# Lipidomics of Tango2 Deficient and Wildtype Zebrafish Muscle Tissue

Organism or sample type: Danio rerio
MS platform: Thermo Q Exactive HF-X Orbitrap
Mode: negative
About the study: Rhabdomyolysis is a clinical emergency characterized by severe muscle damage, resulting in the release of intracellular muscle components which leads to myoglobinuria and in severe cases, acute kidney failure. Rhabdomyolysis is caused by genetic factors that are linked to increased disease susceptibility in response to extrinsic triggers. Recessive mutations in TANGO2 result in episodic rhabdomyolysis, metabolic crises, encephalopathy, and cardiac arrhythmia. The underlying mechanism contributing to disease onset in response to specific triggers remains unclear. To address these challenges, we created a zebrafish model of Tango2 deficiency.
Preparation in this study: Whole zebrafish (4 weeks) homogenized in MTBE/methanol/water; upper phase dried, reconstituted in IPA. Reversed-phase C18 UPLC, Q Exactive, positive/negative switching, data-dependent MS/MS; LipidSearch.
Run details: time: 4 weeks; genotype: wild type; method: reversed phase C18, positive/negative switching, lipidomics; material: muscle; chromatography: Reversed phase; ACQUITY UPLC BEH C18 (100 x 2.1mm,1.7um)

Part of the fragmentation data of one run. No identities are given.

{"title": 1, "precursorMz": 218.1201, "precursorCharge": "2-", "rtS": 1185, "mz_values": [127.8695,159.8596,128.8777,181.8972,172.8668], "intensity_values": [100,31,10,7,4]}

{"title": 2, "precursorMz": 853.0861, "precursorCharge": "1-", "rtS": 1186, "mz_values": [853.0876,60.9413,213.0150,170.0614,169.0421,215.2399,306.7652,96.9558], "intensity_values": [100,21,18,10,8,8,8,7]}

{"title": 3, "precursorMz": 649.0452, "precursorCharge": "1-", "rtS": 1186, "mz_values": [649.0460,435.0228,213.0144,629.0392,580.0515,347.0133,387.0273,367.0209,301.7048,60.9427], "intensity_values": [100,20,4,4,4,3,2,2,2,2]}

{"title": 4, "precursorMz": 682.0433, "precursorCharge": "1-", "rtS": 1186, "mz_values": [453.0335,682.0433,213.0147,143.0104,239.0116,650.0511,229.0098,60.9412,92.9947,649.5221], "intensity_values": [100,60,38,22,9,8,6,4,4,4]}

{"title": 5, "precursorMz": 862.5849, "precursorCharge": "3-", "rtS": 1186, "mz_values": [215.2142,1124.5699,262.4879], "intensity_values": [100,10,8]}

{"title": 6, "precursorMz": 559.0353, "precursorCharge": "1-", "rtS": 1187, "mz_values": [559.0362,215.1946,539.0159,451.0164,118.0106,111.0950], "intensity_values": [100,19,2,1,1,1]}

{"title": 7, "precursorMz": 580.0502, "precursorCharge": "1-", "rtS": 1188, "mz_values": [580.0503,367.0361,559.0372,560.0432,491.0459,60.9402,471.0362,540.0413], "intensity_values": [100,6,2,2,1,1,1,1]}

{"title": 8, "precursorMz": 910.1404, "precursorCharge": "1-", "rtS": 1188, "mz_values": [219.0706,358.1716,254.7149,752.1839], "intensity_values": [100,23,22,22]}

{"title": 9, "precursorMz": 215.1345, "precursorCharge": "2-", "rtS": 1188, "mz_values": [125.8725,157.8625,126.8805,182.8602,170.8702,122.8936,194.9871], "intensity_values": [100,31,8,6,4,3,3]}

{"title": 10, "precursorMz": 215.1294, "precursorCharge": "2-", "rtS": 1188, "mz_values": [125.8725,157.8624,126.8805,182.8594,194.9886,122.8934,215.1297,166.9925,219.0752], "intensity_values": [100,32,7,6,6,5,4,4,4]}

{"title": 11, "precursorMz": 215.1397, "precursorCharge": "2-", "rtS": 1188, "mz_values": [125.8725,157.8626,126.8803,122.8934,182.8592,194.9875,170.8703,219.0454,166.9924], "intensity_values": [100,32,8,6,6,5,4,4,3]}

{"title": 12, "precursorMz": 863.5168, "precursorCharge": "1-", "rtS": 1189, "mz_values": [313.2446,468.5072,77.0856], "intensity_values": [100,96,89]}

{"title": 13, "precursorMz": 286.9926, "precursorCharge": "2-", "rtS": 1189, "mz_values": [286.9927,266.9853,219.3383,226.9926,236.9961,305.0029,60.5800,238.2334,238.9952,279.1142], "intensity_values": [100,12,7,4,4,4,3,2,2,2]}

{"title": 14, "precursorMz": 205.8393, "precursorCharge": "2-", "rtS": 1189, "mz_values": [125.8725,160.8417,161.8495,157.8626,162.9827], "intensity_values": [100,30,27,26,3]}

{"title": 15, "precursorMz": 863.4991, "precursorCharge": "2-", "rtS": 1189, "mz_values": [213.0144,435.0230,367.0168,347.0115,217.2531,387.0241,193.0081,580.0479,214.0180,650.0559], "intensity_values": [100,39,20,14,13,11,11,10,7,7]}

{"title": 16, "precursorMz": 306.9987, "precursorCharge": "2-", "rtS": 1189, "mz_values": [306.9995,286.9918,217.2377,266.9884,60.6555,96.9593,214.9278,240.9886,238.0064,60.6583], "intensity_values": [100,24,14,6,3,3,3,3,3,2]}

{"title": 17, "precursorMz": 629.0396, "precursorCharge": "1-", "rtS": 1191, "mz_values": [629.0396,301.7044,60.9424,609.0365,213.0139,461.0040,467.9898,276.9429,137.9717,559.1844], "intensity_values": [100,3,3,2,2,2,1,1,1,1]}

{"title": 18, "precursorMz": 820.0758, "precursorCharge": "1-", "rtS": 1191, "mz_values": [820.0784,219.0603,219.0862,441.0513,350.0017], "intensity_values": [100,34,23,12,12]}

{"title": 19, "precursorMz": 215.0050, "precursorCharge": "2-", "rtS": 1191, "mz_values": [125.8725,157.8626,194.9880,126.8806,182.8588,122.8934,166.9924,170.8709,219.0627], "intensity_values": [100,29,8,7,6,6,4,4,3]}

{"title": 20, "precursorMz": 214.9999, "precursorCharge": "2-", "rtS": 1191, "mz_values": [125.8725,157.8626,182.8593,194.9870,126.8800,122.8936,166.9919,60.9401,186.8971,159.0415], "intensity_values": [100,28,10,9,8,8,6,5,4,3]}

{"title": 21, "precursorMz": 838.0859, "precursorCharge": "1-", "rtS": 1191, "mz_values": [838.0804,60.9374,701.5625], "intensity_values": [100,44,39]}

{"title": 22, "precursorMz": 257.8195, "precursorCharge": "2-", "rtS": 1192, "mz_values": [221.8425,219.8455], "intensity_values": [100,50]}

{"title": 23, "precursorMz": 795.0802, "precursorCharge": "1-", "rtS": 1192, "mz_values": [795.0725,60.9386,754.8452,213.0141,140.9583,59.0908,86.0683], "intensity_values": [100,44,20,20,19,18,17]}

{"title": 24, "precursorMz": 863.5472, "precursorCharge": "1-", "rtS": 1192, "mz_values": [219.0017,213.0149,218.9766,701.1639,848.8950,252.9161,168.0921], "intensity_values": [100,56,48,41,40,31,29]}

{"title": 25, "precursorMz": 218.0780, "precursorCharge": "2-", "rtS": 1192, "mz_values": [127.8695,159.8596,128.8777,181.8972,174.9894,172.8672], "intensity_values": [100,32,8,7,4,3]}

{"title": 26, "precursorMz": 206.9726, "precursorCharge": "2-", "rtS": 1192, "mz_values": [162.9824,118.9922,127.8695,206.9718,125.8725,163.8465,162.8384,159.8596,75.0021,157.8626], "intensity_values": [100,55,39,26,22,16,15,10,6,6]}

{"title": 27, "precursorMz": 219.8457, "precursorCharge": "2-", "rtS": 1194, "mz_values": [219.8456,129.8666,160.8417,201.8344,202.8874,184.8756,201.8798], "intensity_values": [100,2,2,2,2,1,1]}

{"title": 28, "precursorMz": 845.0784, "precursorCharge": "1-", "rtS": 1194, "mz_values": [215.5417,215.5680,845.0758,60.8088,60.8055,763.4864,220.2843,299.1513,70.8564,66.6130], "intensity_values": [100,57,47,27,26,16,16,15,14,14]}

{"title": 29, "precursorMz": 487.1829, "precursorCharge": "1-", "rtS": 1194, "mz_values": [259.1074,73.0397,487.1833,173.0587,426.9988,162.8391,261.1664,96.9318,57.0057], "intensity_values": [100,72,58,13,9,8,7,7,6]}

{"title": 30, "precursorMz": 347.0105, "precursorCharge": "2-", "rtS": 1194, "mz_values": [347.0121,327.0064,216.7312,306.9976,60.6877,196.0145,160.8405,297.0147,58.5270,129.9274], "intensity_values": [100,27,18,7,5,3,2,2,2,2]}
